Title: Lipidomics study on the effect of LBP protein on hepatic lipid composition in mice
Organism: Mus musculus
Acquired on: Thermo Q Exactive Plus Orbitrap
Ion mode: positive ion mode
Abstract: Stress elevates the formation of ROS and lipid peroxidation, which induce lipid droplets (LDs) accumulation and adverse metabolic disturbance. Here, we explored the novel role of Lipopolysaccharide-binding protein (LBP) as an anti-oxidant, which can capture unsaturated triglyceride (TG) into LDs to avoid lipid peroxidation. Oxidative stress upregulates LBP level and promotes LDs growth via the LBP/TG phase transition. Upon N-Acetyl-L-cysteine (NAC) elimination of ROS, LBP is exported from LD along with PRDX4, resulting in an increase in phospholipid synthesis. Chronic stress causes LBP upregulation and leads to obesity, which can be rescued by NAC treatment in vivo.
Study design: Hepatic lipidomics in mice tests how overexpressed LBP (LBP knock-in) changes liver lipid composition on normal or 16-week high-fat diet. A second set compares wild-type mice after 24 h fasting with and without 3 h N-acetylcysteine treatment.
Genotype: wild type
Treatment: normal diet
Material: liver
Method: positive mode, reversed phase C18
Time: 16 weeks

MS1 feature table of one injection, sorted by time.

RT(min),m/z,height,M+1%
9.67,854.4935,4.8e5,43
9.67,838.5625,3.5e5,54
9.67,1428.8649,2.6e5,83
9.67,1450.8455,2.5e5,76
9.67,780.4961,2.3e5,-
9.67,601.5235,2.3e5,-
9.67,848.4769,2.2e5,-
9.67,922.4807,1.8e5,55
9.67,826.4944,1.7e5,-
9.67,864.4497,1.5e5,-
9.67,916.4647,1.2e5,-
9.67,269.1758,1.0e5,-
9.67,884.4732,9.4e4,-
9.67,496.4231,9.3e4,-
9.67,802.4806,8.4e4,-
9.67,424.3650,8.3e4,-
9.67,488.3608,6.4e4,-
9.70,814.5641,6.6e5,58
9.70,881.7603,3.0e5,61
9.70,879.7455,2.6e5,67
9.70,897.7334,1.6e5,-
9.70,858.5283,1.4e5,-
9.70,880.8355,1.2e5,-
9.70,905.8397,1.2e5,-
9.70,656.5858,8.7e4,-
9.70,907.7763,8.5e4,-
9.70,895.7195,8.4e4,-
9.70,265.1446,6.3e4,-
9.72,480.5528,6.7e5,38
9.72,711.5001,2.0e5,-
9.72,718.5777,1.4e5,-
9.72,232.1169,1.1e5,-
9.74,380.2158,7.9e4,-
9.77,288.9232,6.3e5,-
9.77,790.5766,4.0e5,50
9.77,220.9355,2.4e5,-
9.77,413.2681,1.2e5,-
9.77,848.5431,1.2e5,-
9.77,872.4779,7.7e4,-
9.77,339.9055,6.1e4,-
